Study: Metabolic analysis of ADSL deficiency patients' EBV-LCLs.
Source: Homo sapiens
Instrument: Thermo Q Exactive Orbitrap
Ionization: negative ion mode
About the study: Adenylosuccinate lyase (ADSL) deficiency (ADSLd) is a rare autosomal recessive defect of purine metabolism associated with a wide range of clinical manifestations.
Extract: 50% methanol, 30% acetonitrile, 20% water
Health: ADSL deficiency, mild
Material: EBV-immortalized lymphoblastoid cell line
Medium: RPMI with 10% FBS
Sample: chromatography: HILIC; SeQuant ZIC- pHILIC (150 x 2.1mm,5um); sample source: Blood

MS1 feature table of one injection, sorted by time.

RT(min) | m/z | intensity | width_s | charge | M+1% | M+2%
0.16 | 86.000 | 1.3e5 | 39 | - | - | -
0.16 | 125.900 | 8.5e4 | 20 | - | - | -
0.18 | 76.970 | 2.0e5 | 24 | - | - | -
0.23 | 142.051 | 1.1e5 | 5 | - | - | -
0.25 | 89.025 | 6.2e5 | 36 | - | - | -
0.25 | 73.030 | 4.7e5 | 30 | - | - | -
0.27 | 129.092 | 6.6e5 | 9 | - | - | -
0.27 | 154.943 | 4.9e4 | 32 | - | - | -
0.29 | 80.012 | 3.8e5 | 6 | - | - | -
0.31 | 115.040 | 4.3e5 | 33 | - | - | -
0.31 | 142.051 | 1.0e5 | 10 | - | - | -
0.33 | 176.817 | 5.1e4 | 18 | - | - | -
0.39 | 85.030 | 3.9e5 | 9 | - | - | -
0.42 | 129.092 | 6.8e5 | 10 | - | - | -
0.42 | 219.190 | 5.1e4 | 67 | - | - | -
0.48 | 125.900 | 8.5e4 | 22 | - | - | -
0.54 | 179.056 | 5.5e4 | 62 | - | - | -
0.58 | 85.030 | 3.9e5 | 10 | - | - | -
0.61 | 129.092 | 7.0e5 | 27 | - | - | -
0.61 | 76.970 | 2.0e5 | 10 | - | - | -
0.61 | 125.900 | 8.6e4 | 8 | - | - | -
0.63 | 156.943 | 9.5e4 | 39 | - | - | -
0.71 | 85.030 | 3.7e5 | 5 | - | - | -
0.73 | 125.900 | 8.6e4 | 19 | - | - | -
0.75 | 89.025 | 5.3e5 | 6 | - | - | -
0.86 | 76.970 | 2.1e5 | 15 | - | - | -
0.90 | 105.936 | 3.7e5 | 52 | - | - | -
0.90 | 178.815 | 6.9e4 | 70 | - | - | -
0.90 | 214.833 | 5.0e4 | 48 | - | - | -
0.92 | 110.000 | 1.1e5 | 70 | - | - | -
0.97 | 171.848 | 7.2e4 | 57 | - | - | -
0.99 | 129.092 | 6.5e5 | 8 | - | - | -
1.03 | 76.970 | 2.2e5 | 5 | - | - | -
1.03 | 224.763 | 5.5e4 | 29 | - | - | -
1.09 | 156.943 | 7.6e4 | 9 | - | - | -
1.14 | 115.004 | 1.2e5 | 44 | - | - | -
1.16 | 176.817 | 6.1e4 | 6 | - | - | -
1.16 | 212.835 | 5.4e4 | 38 | - | - | -
1.18 | 196.867 | 6.6e4 | 66 | - | - | -
1.20 | 386.183 | 7.3e4 | 8 | - | - | -
1.20 | 226.109 | 7.2e4 | 9 | - | - | -
1.20 | 215.093 | 6.9e4 | 71 | - | - | -
1.20 | 241.108 | 5.2e4 | 20 | - | - | -
1.20 | 244.119 | 5.1e4 | 9 | - | - | -
1.22 | 821.534 | 1.4e5 | 8 | 1 | 67 | -
1.22 | 797.536 | 1.2e5 | 8 | 1 | 63 | -
1.22 | 795.519 | 9.1e4 | 5 | - | - | -
1.22 | 865.504 | 7.6e4 | 6 | - | - | -
1.22 | 194.869 | 7.2e4 | 62 | - | - | -
1.22 | 136.892 | 6.4e4 | 13 | - | - | -
1.22 | 223.109 | 6.2e4 | 8 | - | - | -
1.24 | 810.531 | 4.5e5 | 9 | 1 | 57 | -
1.24 | 489.278 | 4.3e5 | 8 | 1 | 28 | -
1.24 | 819.520 | 2.8e5 | 8 | 1 | 45 | -
1.24 | 465.305 | 1.8e5 | 9 | - | - | -
1.24 | 832.516 | 1.4e5 | 9 | - | - | -
1.24 | 771.521 | 1.4e5 | 9 | - | - | -
1.24 | 800.550 | 1.4e5 | 8 | - | - | -
1.24 | 513.311 | 1.2e5 | 10 | - | - | -
1.24 | 808.515 | 1.1e5 | 8 | - | - | -
1.24 | 719.489 | 8.8e4 | 10 | - | - | -
1.24 | 824.550 | 8.6e4 | 5 | - | - | -
1.24 | 799.552 | 8.6e4 | 10 | - | - | -
1.24 | 873.552 | 7.8e4 | 8 | - | - | -
1.24 | 801.568 | 6.6e4 | 8 | - | - | -
1.24 | 98.399 | 6.4e4 | 5 | - | - | -
1.24 | 328.156 | 6.1e4 | 6 | - | - | -
1.24 | 897.552 | 5.9e4 | 9 | - | - | -
1.26 | 773.535 | 7.0e5 | 11 | - | - | -
1.26 | 473.283 | 6.8e5 | 8 | 1 | 31 | -
1.26 | 760.515 | 6.7e5 | 10 | 1 | 47 | 76
1.26 | 857.521 | 2.9e5 | 9 | 1 | 57 | -
1.26 | 833.520 | 2.2e5 | 10 | - | - | -
1.26 | 469.284 | 2.2e5 | 10 | - | - | -
1.26 | 745.505 | 1.9e5 | 9 | - | - | -
1.26 | 485.280 | 1.4e5 | 10 | - | - | -
1.26 | 273.127 | 1.2e5 | 10 | - | - | -
1.26 | 535.284 | 1.1e5 | 8 | - | - | -
1.26 | 758.499 | 1.1e5 | 8 | - | - | -
1.26 | 393.769 | 1.0e5 | 5 | - | - | -
1.26 | 871.536 | 9.4e4 | 8 | - | - | -
1.26 | 899.568 | 9.2e4 | 8 | - | - | -
1.26 | 557.337 | 7.8e4 | 6 | - | - | -
1.26 | 732.484 | 7.7e4 | 5 | - | - | -
1.28 | 774.545 | 7.0e5 | 15 | 1 | 59 | -
1.28 | 321.211 | 5.4e5 | 9 | 1 | 20 | -
1.28 | 397.227 | 5.0e5 | 10 | 1 | 19 | -
1.28 | 425.259 | 4.2e5 | 10 | 1 | 20 | -
1.28 | 768.556 | 3.8e5 | 18 | 1 | 49 | 25
1.28 | 421.227 | 2.7e5 | 9 | 1 | 29 | -
1.28 | 441.253 | 2.7e5 | 11 | - | - | -
1.28 | 859.536 | 2.4e5 | 11 | 1 | 60 | -
1.28 | 720.499 | 1.8e5 | 16 | - | - | -
1.28 | 349.242 | 1.7e5 | 13 | - | - | -
1.28 | 388.253 | 1.6e5 | 10 | - | - | -
1.28 | 881.521 | 1.1e5 | 10 | 1 | 74 | -
1.28 | 645.451 | 9.4e4 | 23 | - | - | -
1.28 | 784.516 | 8.9e4 | 8 | - | - | -
1.28 | 383.354 | 8.6e4 | 8 | - | - | -
1.28 | 529.306 | 7.2e4 | 8 | - | - | -
